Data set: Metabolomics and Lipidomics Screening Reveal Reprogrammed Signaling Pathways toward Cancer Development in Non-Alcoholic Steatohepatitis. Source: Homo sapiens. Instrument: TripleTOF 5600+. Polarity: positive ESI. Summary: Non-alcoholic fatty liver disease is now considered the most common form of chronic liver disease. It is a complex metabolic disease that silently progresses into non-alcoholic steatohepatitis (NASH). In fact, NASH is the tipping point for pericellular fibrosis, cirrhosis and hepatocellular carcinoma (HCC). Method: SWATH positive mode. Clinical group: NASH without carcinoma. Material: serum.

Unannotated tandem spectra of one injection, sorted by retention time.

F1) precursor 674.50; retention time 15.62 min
m/z  relative abundance
207.029  0.293
221.087  0.343
280.260  0.500
298.276  0.354
341.013  0.440
343.022  0.313
355.069  0.448
429.085  0.918
430.089  0.457
431.091  0.300
651.381  0.388
652.321  1.000
653.332  0.782
653.451  0.389
654.312  0.327
655.086  0.346
657.360  0.610
658.403  0.303
659.224  0.347
659.312  0.435
660.439  0.304
661.252  0.435
661.491  0.329
662.129  0.348
662.362  0.348
664.182  0.392
664.425  0.566
665.382  0.502
666.316  0.330
667.457  0.706
669.380  0.612
674.492  0.351

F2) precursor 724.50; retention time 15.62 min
m/z  relative abundance
112.896  0.093
184.075  0.765
338.693  0.076
409.151  0.078
413.273  0.108
414.224  0.059
425.137  0.100
429.242  0.085
430.230  0.110
506.260  0.082
507.290  0.097
560.499  0.092
669.353  0.062
682.456  0.202
683.460  0.138
694.450  0.063
703.342  0.058
703.380  0.089
703.579  1.000
704.370  0.193
704.578  0.412
704.924  0.115
705.587  0.167
707.285  0.077
708.144  0.122
708.438  0.090
710.354  0.187
712.368  0.090
713.416  0.078
716.437  0.149
717.435  0.116
718.369  0.285
720.366  0.064
720.443  0.104
721.355  0.103

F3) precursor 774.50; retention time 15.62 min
m/z  relative abundance
184.073  0.264
376.261  0.158
393.284  0.104
398.246  0.216
409.165  0.170
414.214  0.600
415.215  0.193
416.215  0.149
506.273  0.118
729.319  0.644
730.317  0.215
751.576  0.120
757.470  0.109
758.226  0.394
758.553  0.103
759.210  0.250
759.394  0.115
760.232  0.121
760.573  0.347
761.578  0.164
764.346  0.848
764.474  0.170
765.362  0.427
767.424  0.134
767.546  0.103
768.482  0.140
768.556  0.135
769.297  1.000
770.316  0.501
771.351  0.110
772.323  0.178

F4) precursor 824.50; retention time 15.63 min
m/z  relative abundance
184.071  0.125
398.228  0.107
409.161  0.142
413.266  0.354
414.218  0.105
415.224  0.143
425.137  0.325
426.139  0.100
429.237  1.000
430.244  0.346
451.175  0.161
459.250  0.239
528.534  0.124
604.453  0.132
616.453  0.107
627.585  0.121
800.410  0.137
802.525  0.122
803.538  0.214
804.530  0.161
804.618  0.154
805.379  0.116
806.569  0.340
807.556  0.169
808.563  0.223
810.461  0.116
810.592  0.170
811.454  0.131
812.341  0.116
812.482  0.131
816.412  0.108
819.518  0.163
820.317  0.154
820.516  0.257
821.409  0.108
822.361  0.109

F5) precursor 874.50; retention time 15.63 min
m/z  relative abundance
414.221  0.418
429.240  0.729
459.255  0.422
461.244  0.353
469.280  0.447
490.272  0.409
506.262  1.000
544.513  0.335
586.505  0.348
616.434  0.562
643.552  0.681
666.383  0.617
708.397  0.437
741.540  0.423
820.600  0.412
850.554  0.539
852.280  0.360
853.403  0.816
854.402  0.360
855.522  0.454
857.324  0.937
857.574  0.664
858.298  0.364
860.510  0.361
869.601  0.484
871.100  0.485
872.445  0.546

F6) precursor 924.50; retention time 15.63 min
m/z  relative abundance
120.081  0.315
416.216  0.441
506.261  0.453
674.390  0.259
676.395  0.260
692.370  0.603
694.376  0.263
696.362  0.302
706.420  0.341
710.345  0.269
740.334  0.271
752.329  0.354
764.328  0.316
768.291  0.298
806.282  0.264
810.276  0.510
814.268  0.448
826.270  0.371
865.944  0.317
884.246  0.362
902.391  0.471
906.265  0.496
907.300  0.367
907.470  0.953
909.283  0.496
909.945  0.344
911.261  0.499
912.435  0.369
919.234  0.327
919.499  0.327
920.322  0.350
920.427  0.370
920.956  0.389
922.015  1.000
922.555  0.635
924.489  0.347

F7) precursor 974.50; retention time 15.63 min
m/z  relative abundance
112.896  0.593
416.198  0.501
506.263  0.729
542.513  0.418
558.486  0.477
678.404  0.404
692.382  0.642
694.368  0.500
740.312  0.393
836.906  0.513
842.242  0.515
844.252  0.645
846.247  0.387
860.247  0.521
902.189  0.469
916.132  0.403
920.185  0.471
952.746  0.723
956.145  0.411
956.272  0.411
957.393  0.412
958.056  0.549
958.151  0.417
959.561  0.481
960.151  0.796
962.240  1.000
962.502  0.619
964.394  0.551
968.172  0.552
969.945  0.414
971.384  0.622
971.904  0.523
972.157  0.900
974.512  0.556

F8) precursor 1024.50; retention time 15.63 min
m/z  relative abundance
112.896  0.354
248.126  0.378
288.156  0.407
416.212  1.000
706.376  0.391
815.474  0.714
944.200  0.564
964.254  0.627
1005.655  0.468
1006.525  0.350
1008.104  0.824
1008.762  0.408
1010.110  0.350
1011.302  0.526
1011.517  0.701
1012.146  0.409
1012.692  0.584
1013.032  0.351
1013.998  0.442
1014.512  0.383
1016.370  0.354
1016.649  0.351
1016.820  0.645
1017.234  0.469
1018.505  0.352
1018.829  0.531
1022.082  0.528

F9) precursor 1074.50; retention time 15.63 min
m/z  relative abundance
114.897  0.534
248.123  0.550
398.203  0.875
530.544  0.601
676.360  0.604
684.313  0.688
702.327  0.617
944.174  0.624
978.105  1.000
1051.502  0.662
1052.179  0.659
1053.551  0.521
1054.617  0.659
1056.287  0.848
1058.983  0.755
1060.110  0.571
1061.098  0.567
1061.338  0.572
1066.414  0.568
1067.436  0.911
1068.417  0.573
1068.504  0.717

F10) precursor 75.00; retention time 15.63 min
m/z  relative abundance
51.022  0.086
53.003  0.225
53.036  0.062
55.054  0.054
58.028  0.118
59.050  1.000
60.051  0.109
61.039  0.200
69.046  0.116
70.066  0.081
72.080  0.078

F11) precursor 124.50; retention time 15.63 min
m/z  relative abundance
55.054  0.061
57.057  0.040
58.028  0.063
58.065  0.667
59.049  0.237
59.071  0.184
65.039  0.163
70.066  0.082
71.070  0.040
72.080  0.398
73.064  0.132
77.038  0.110
80.052  0.045
86.057  0.047
91.053  0.069
106.064  0.087
107.081  0.045
108.076  0.104
109.009  0.065
111.096  0.053
114.095  0.057
115.055  0.054
116.910  0.042
118.087  1.000
119.091  0.056
121.030  0.118
121.101  0.069
122.093  0.093

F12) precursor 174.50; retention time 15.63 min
m/z  relative abundance
57.071  0.093
73.065  0.145
84.961  0.091
91.054  0.174
93.068  0.114
102.092  0.172
105.033  0.089
105.071  0.171
107.051  0.115
107.085  0.098
112.897  0.109
117.065  0.223
121.028  0.113
130.071  0.185
133.069  0.237
135.045  0.441
135.103  0.202
136.049  0.129
142.993  0.141
144.082  0.132
149.025  0.663
150.027  0.112
151.103  0.169
152.065  0.165
156.087  0.118
157.087  0.123
158.097  0.120
158.154  1.000
159.066  0.120
159.158  0.120
161.099  0.205
162.119  0.161
163.041  0.247
163.121  0.151
170.095  0.118
171.148  0.119

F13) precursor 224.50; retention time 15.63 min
m/z  relative abundance
73.065  0.181
77.038  0.238
91.055  0.310
93.070  0.347
117.071  0.176
119.085  0.168
121.030  0.189
121.066  0.289
129.071  0.220
131.087  0.164
133.096  0.244
141.000  0.274
141.094  0.187
149.024  0.992
158.026  0.216
159.067  0.593
160.082  0.222
165.055  0.447
177.058  0.373
183.098  0.171
195.137  0.189
201.107  0.165
203.063  0.180
203.143  0.173
205.161  1.000
206.164  0.195
207.171  0.331
209.150  0.235
212.100  0.164
214.089  0.205
214.254  0.811
217.107  0.373
219.175  0.322
220.184  0.376
221.100  0.180
222.114  0.249

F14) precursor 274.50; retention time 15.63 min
m/z  relative abundance
149.024  1.000
150.027  0.136
201.046  0.053
205.088  0.055
256.301  0.423
257.301  0.056

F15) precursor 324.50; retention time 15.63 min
m/z  relative abundance
59.049  0.376
98.984  0.066
112.894  0.109
114.891  0.071
115.110  0.269
117.090  0.107
159.111  0.070
173.152  0.328
175.128  0.096
203.106  0.104
231.194  0.074
240.242  0.070
251.196  0.069
259.173  0.067
297.137  0.071
301.129  0.097
301.183  0.106
301.219  0.063
304.293  0.069
307.193  0.093
307.244  1.000
308.248  0.274
309.191  0.073
309.251  0.067
311.209  0.064
312.323  0.369
313.327  0.096
314.339  0.427
315.187  0.074
315.343  0.090
316.321  0.086
317.115  0.142
317.197  0.092
318.273  0.093
319.176  0.124
322.302  0.134

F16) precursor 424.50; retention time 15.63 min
m/z  relative abundance
257.072  0.359
258.082  0.085
309.255  0.112
335.245  0.047
351.230  0.076
355.263  0.140
367.264  0.071
369.270  0.061
373.272  0.275
374.273  0.054
376.260  0.334
377.265  0.102
385.264  0.075
387.177  0.071
388.186  0.052
391.280  0.316
392.291  0.068
393.279  0.089
403.281  0.115
405.259  0.057
407.218  0.090
408.224  0.073
409.166  0.240
409.283  0.062
411.183  0.072
411.288  0.152
412.297  0.068
413.269  0.205
414.215  1.000
415.216  0.288
416.220  0.132
418.207  0.075
419.201  0.064
421.236  0.061
421.319  0.189
422.322  0.071

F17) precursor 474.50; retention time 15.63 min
m/z  relative abundance
104.106  0.095
184.073  0.423
341.016  0.074
369.119  0.047
429.082  0.064
429.178  0.067
431.222  0.050
445.118  0.106
446.118  0.051
447.114  0.048
450.292  0.124
451.163  0.064
451.302  0.048
459.245  0.084
467.135  0.231
468.139  0.059
468.306  1.000
469.311  0.364
470.312  0.092

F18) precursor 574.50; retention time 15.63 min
m/z  relative abundance
112.895  0.197
221.084  0.151
336.694  0.252
355.075  0.136
387.216  0.127
447.201  0.137
497.207  0.225
503.266  0.162
506.258  0.229
507.265  0.171
525.139  0.132
550.366  0.152
552.389  0.187
554.206  0.128
554.259  0.169
555.239  0.299
556.282  1.000
557.284  0.248
557.361  0.136
558.241  0.128
558.296  0.206
559.296  0.171
561.228  0.154
561.501  0.187
562.325  0.541
562.449  0.155
563.336  0.248
564.349  0.223
565.290  0.198
567.276  0.224
567.386  0.205
568.275  0.326
569.235  0.173
569.307  0.276
570.303  0.388
571.306  0.251

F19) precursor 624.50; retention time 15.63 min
m/z  relative abundance
112.896  0.083
221.083  0.195
257.246  0.107
266.994  0.135
281.051  0.138
295.104  0.074
336.696  0.119
338.688  0.072
355.069  0.695
356.069  0.173
357.072  0.214
400.992  0.109
600.347  0.068
601.280  0.164
603.269  0.068
604.458  0.076
605.358  0.121
606.390  0.091
607.380  0.073
608.395  0.080
609.277  0.107
609.465  0.069
610.182  1.000
611.182  0.615
611.338  0.100
612.174  0.578
613.177  0.269
613.318  0.069
614.157  0.084
616.178  0.069
616.469  0.089
617.462  0.100
618.426  0.077
619.400  0.085
621.254  0.108
622.367  0.138

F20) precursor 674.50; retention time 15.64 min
m/z  relative abundance
184.077  0.242
257.246  0.243
262.772  0.300
280.266  0.322
298.273  0.368
341.014  0.812
343.018  0.369
355.069  0.481
429.091  1.000
430.092  0.771
431.079  0.299
647.650  0.278
650.647  0.263
651.257  0.313
651.461  0.263
652.325  0.949
652.385  0.489
653.332  0.543
655.404  0.583
657.263  0.334
662.447  0.282
663.395  0.407
664.442  0.443
665.418  0.388
666.383  0.317
667.352  0.500
668.356  0.423
669.430  0.282
671.206  0.318

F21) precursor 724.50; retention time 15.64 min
m/z  relative abundance
112.896  0.053
184.072  0.428
318.725  0.042
320.713  0.073
413.255  0.052
429.237  0.064
682.453  0.089
683.456  0.044
701.322  0.045
703.563  1.000
704.570  0.512
705.292  0.045
705.596  0.123
706.503  0.099
706.613  0.054
708.356  0.063
710.372  0.123
711.230  0.045
711.381  0.045
714.325  0.082
715.235  0.045
716.558  0.045
717.323  0.142
718.359  0.091
719.354  0.055
719.831  0.055
720.381  0.082
721.424  0.046
722.262  0.064

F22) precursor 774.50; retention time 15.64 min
m/z  relative abundance
184.072  0.452
367.206  0.115
373.177  0.117
398.248  0.196
409.165  0.194
414.213  0.669
415.220  0.128
503.122  0.124
729.310  0.511
730.313  0.266
731.313  0.164
752.465  0.166
753.463  0.220
756.536  0.124
758.224  0.464
758.562  0.236
759.220  0.473
759.429  0.124
760.216  0.230
760.603  0.180
761.219  0.222
761.588  0.209
762.518  0.126
763.383  0.111
764.345  0.618
765.364  0.377
767.433  0.188
767.542  0.119
768.576  0.195
769.298  1.000
770.304  0.546
771.381  0.203

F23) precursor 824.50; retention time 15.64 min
m/z  relative abundance
112.895  0.151
184.075  0.187
409.166  0.243
413.269  0.658
414.261  0.201
425.133  0.436
426.152  0.177
429.239  1.000
430.247  0.483
431.240  0.169
459.250  0.203
506.258  0.174
803.517  0.256
804.541  0.305
805.580  0.218
806.580  0.464
807.425  0.218
807.546  0.513
807.605  0.170
809.434  0.170
810.382  0.318
810.588  0.317
811.376  0.183
813.431  0.294
814.543  0.171
815.432  0.171
816.413  0.160
818.493  0.271
819.440  0.222
819.514  0.221
820.285  0.293
820.515  0.345
821.434  0.148
821.533  0.221
822.469  0.222
822.531  0.333

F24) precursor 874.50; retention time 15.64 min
m/z  relative abundance
112.894  0.248
416.219  0.413
429.221  0.355
459.247  0.349
469.292  0.237
488.279  0.307
506.267  0.490
520.518  0.247
662.423  0.437
674.397  0.361
720.391  0.376
825.433  0.355
851.472  0.631
852.258  0.273
854.451  0.496
854.871  0.497
855.210  0.361
855.502  0.271
857.307  1.000
858.356  0.410
858.438  0.410
858.529  0.317
859.445  0.498
859.581  0.318
861.316  0.592
862.375  0.408
863.578  0.433
863.643  0.318
865.468  0.548
866.609  0.502
867.507  0.344
871.461  0.527

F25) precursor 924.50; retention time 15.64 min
m/z  relative abundance
245.073  0.334
416.225  0.654
485.269  0.322
506.271  0.614
620.449  0.460
690.399  0.559
692.351  0.436
692.395  0.357
694.377  0.641
710.352  0.361
712.333  0.413
748.330  0.318
750.303  0.371
764.333  0.427
800.330  0.413
810.264  0.440
822.081  0.499
840.252  0.339
842.230  0.424
844.251  0.396
845.492  0.765
891.310  0.404
907.422  0.349
907.500  0.381
908.240  1.000
909.246  0.381
909.641  0.408
910.516  0.350
911.454  0.642
913.481  0.409
915.068  0.526
915.411  0.647
920.476  0.704
921.468  0.917
921.908  0.444
922.042  0.469

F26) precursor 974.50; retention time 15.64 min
m/z  relative abundance
112.897  0.347
416.211  0.960
506.266  1.000
507.253  0.364
542.503  0.443
556.257  0.361
597.322  0.395
642.431  0.413
662.432  0.370
694.382  0.597
698.371  0.359
775.382  0.450
815.422  0.415
828.264  0.391
918.147  0.653
951.545  0.638
958.180  0.503
960.159  0.363
964.219  0.446
964.758  0.391
965.567  0.670
966.477  0.507
966.666  0.335
968.699  0.563
969.511  0.897
972.152  0.702
972.492  0.814
974.491  0.366

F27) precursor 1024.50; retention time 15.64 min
m/z  relative abundance
112.892  0.201
248.123  0.229
270.145  0.186
288.153  0.170
338.696  0.243
416.212  0.424
506.259  0.410
684.331  0.163
708.348  0.166
748.328  0.205
817.432  0.322
986.105  0.297
1003.574  0.158
1004.550  0.396
1006.072  0.277
1006.669  0.456
1007.625  0.360
1007.703  0.159
1008.066  0.238
1008.152  0.198
1009.103  0.159
1009.549  1.000
1010.174  0.238
1012.155  0.278
1012.584  0.180
1013.517  0.199
1015.611  0.180
1019.041  0.199
1019.379  0.241
1019.826  0.160
1020.087  0.160
1020.484  0.399
1021.369  0.359
1021.540  0.160
1022.556  0.320

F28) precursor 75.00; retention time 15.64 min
m/z  relative abundance
51.022  0.055
53.002  0.066
53.039  0.091
54.008  0.041
55.055  0.047
58.876  0.087
59.049  1.000
60.079  0.097
61.036  0.300
69.043  0.209
70.063  0.064
73.061  0.095

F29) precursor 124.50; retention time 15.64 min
m/z  relative abundance
57.071  0.047
58.066  0.490
59.050  0.150
59.073  0.223
60.052  0.057
65.039  0.125
70.066  0.042
72.081  0.107
73.065  0.101
77.039  0.046
79.055  0.046
85.059  0.041
91.056  0.072
92.051  0.046
93.065  0.091
114.091  0.048
115.059  0.094
118.087  1.000
119.090  0.125
120.085  0.082
121.029  0.151
121.085  0.049
122.093  0.105

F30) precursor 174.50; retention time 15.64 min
m/z  relative abundance
69.070  0.117
73.065  0.220
77.038  0.120
84.961  0.160
89.059  0.128
93.065  0.123
102.092  0.143
105.071  0.140
107.050  0.253
112.898  0.139
118.080  0.142
120.082  0.216
130.081  0.155
131.063  0.155
133.064  0.157
133.103  0.130
135.043  0.443
135.109  0.202
145.083  0.136
149.024  0.463
150.028  0.161
153.095  0.162
154.071  0.116
156.033  0.129
156.085  0.171
157.129  0.144
158.095  0.119
158.155  1.000
159.105  0.180
159.153  0.125
162.117  0.155
163.040  0.234
163.127  0.138
170.097  0.221
171.152  0.240
172.163  0.123

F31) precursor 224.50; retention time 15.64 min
m/z  relative abundance
55.055  0.128
59.050  0.132
69.070  0.132
73.064  0.174
77.039  0.160
79.055  0.125
91.055  0.222
93.070  0.309
119.085  0.169
121.063  0.120
129.068  0.188
131.084  0.144
133.103  0.158
135.114  0.114
141.004  0.129
145.099  0.143
149.025  1.000
155.074  0.118
158.026  0.133
159.068  0.274
161.103  0.133
165.055  0.240
173.084  0.171
175.150  0.130
177.057  0.140
193.162  0.141
205.157  0.643
206.159  0.136
207.163  0.202
208.125  0.151
211.118  0.142
214.254  0.554
217.107  0.285
219.181  0.302
220.183  0.308
222.114  0.189

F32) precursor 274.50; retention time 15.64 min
m/z  relative abundance
149.023  1.000
150.026  0.125
201.047  0.042
205.088  0.086
256.302  0.443
257.304  0.083

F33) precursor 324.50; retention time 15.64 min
m/z  relative abundance
59.048  0.442
98.982  0.081
111.113  0.099
112.894  0.176
114.894  0.068
115.111  0.188
117.091  0.094
133.088  0.094
173.153  0.330
197.928  0.063
283.172  0.073
291.087  0.068
300.334  0.063
301.138  0.107
301.183  0.078
305.190  0.058
306.272  0.073
307.183  0.122
307.250  1.000
308.247  0.205
309.168  0.108
309.203  0.064
310.233  0.096
311.217  0.058
312.203  0.077
312.326  0.374
313.163  0.067
313.329  0.086
314.344  0.359
315.198  0.073
315.348  0.121
316.321  0.065
317.122  0.121
318.122  0.062
321.126  0.060
322.221  0.075

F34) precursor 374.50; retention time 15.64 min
m/z  relative abundance
57.072  0.127
105.071  0.530
112.897  0.161
121.067  0.112
145.102  0.190
149.025  0.341
149.134  0.112
209.130  0.173
213.162  0.107
259.196  0.141
264.269  1.000
265.275  0.240
268.264  0.358
275.180  0.195
292.204  0.255
293.193  0.304
302.190  0.411
303.193  0.101
309.260  0.687
310.258  0.200
337.254  0.291
352.228  0.112
353.210  0.165
355.069  0.169
355.268  0.925
356.272  0.267
357.209  0.143
362.245  0.185
363.249  0.151
364.323  0.106
365.161  0.141
367.193  0.232
368.344  0.098
369.153  0.172
370.297  0.362
371.317  0.169

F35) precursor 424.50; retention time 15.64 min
m/z  relative abundance
112.895  0.093
147.068  0.062
193.102  0.111
207.033  0.061
235.148  0.074
247.168  0.059
257.071  0.467
258.078  0.076
309.261  0.132
335.234  0.101
355.265  0.300
356.269  0.073
367.265  0.115
373.275  0.194
374.280  0.089
376.263  0.454
377.266  0.120
387.183  0.074
391.282  0.266
392.288  0.092
393.284  0.140
403.285  0.137
405.254  0.114
406.299  0.058
407.219  0.095
409.168  0.240
410.171  0.121
410.326  0.078
411.290  0.224
412.305  0.174
413.268  0.161
414.217  1.000
415.214  0.338
416.218  0.140
417.208  0.088
421.315  0.127

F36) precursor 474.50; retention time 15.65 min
m/z  relative abundance
104.105  0.116
184.073  0.460
341.017  0.074
429.087  0.042
445.114  0.073
450.298  0.134
451.165  0.045
451.297  0.041
464.327  0.041
467.134  0.177
468.141  0.041
468.306  1.000
469.310  0.362
470.315  0.055

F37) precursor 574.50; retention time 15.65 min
m/z  relative abundance
112.895  0.503
295.237  0.264
317.115  0.272
371.100  0.396
506.262  0.745
507.259  0.324
550.365  0.521
550.642  0.279
551.225  0.500
551.326  0.420
552.220  0.281
552.415  0.381
553.221  0.561
553.296  0.299
555.294  0.520
556.278  1.000
557.272  0.723
558.287  0.282
559.231  0.405
560.312  0.362
561.375  0.365
562.212  0.362
562.318  0.664
562.365  0.262
563.304  0.566
563.355  0.261
563.390  0.445
564.338  0.324
564.370  0.284
566.282  0.343
567.240  0.326
567.285  0.303
568.296  0.590
569.305  0.387
570.334  0.326
572.256  0.304

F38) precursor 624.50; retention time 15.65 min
m/z  relative abundance
112.897  0.065
221.087  0.170
223.082  0.059
246.789  0.055
262.761  0.059
267.001  0.105
281.054  0.187
283.051  0.073
320.721  0.068
326.962  0.053
336.689  0.077
355.071  0.690
356.069  0.181
357.065  0.098
400.988  0.073
602.487  0.092
604.380  0.068
607.374  0.059
608.258  0.096
609.350  0.118
610.185  1.000
611.184  0.760
611.305  0.052
611.419  0.062
612.181  0.333
613.185  0.211
613.324  0.173
614.197  0.166
615.201  0.059
615.300  0.076
616.456  0.049
617.353  0.076
618.361  0.083
619.340  0.090
621.365  0.076
622.148  0.048

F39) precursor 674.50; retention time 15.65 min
m/z  relative abundance
112.894  0.156
147.068  0.165
184.079  0.163
221.082  0.195
280.266  0.245
295.099  0.323
298.269  0.218
299.280  0.172
336.697  0.269
341.014  0.532
342.020  0.213
355.070  0.623
372.677  0.152
376.272  0.162
409.143  0.168
425.129  0.204
429.090  1.000
430.086  0.500
431.086  0.326
472.568  0.284
506.270  0.200
651.205  0.239
651.390  0.424
652.329  0.455
653.319  0.480
654.354  0.187
655.320  0.307
657.335  0.443
659.329  0.267
661.005  0.202
672.276  0.431

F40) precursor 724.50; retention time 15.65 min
m/z  relative abundance
184.073  0.719
185.078  0.063
260.756  0.060
336.686  0.094
338.691  0.091
398.235  0.070
413.260  0.088
425.132  0.064
486.537  0.063
680.436  0.064
682.455  0.145
700.373  0.082
702.369  0.087
702.532  0.066
703.346  0.126
703.567  1.000
704.572  0.596
705.575  0.213
707.139  0.109
707.360  0.076
708.119  0.066
710.380  0.076
711.386  0.186
712.402  0.187
715.308  0.143
716.404  0.120
717.307  0.066
717.449  0.105
718.436  0.155
719.351  0.077
720.399  0.077
721.432  0.176
722.449  0.066
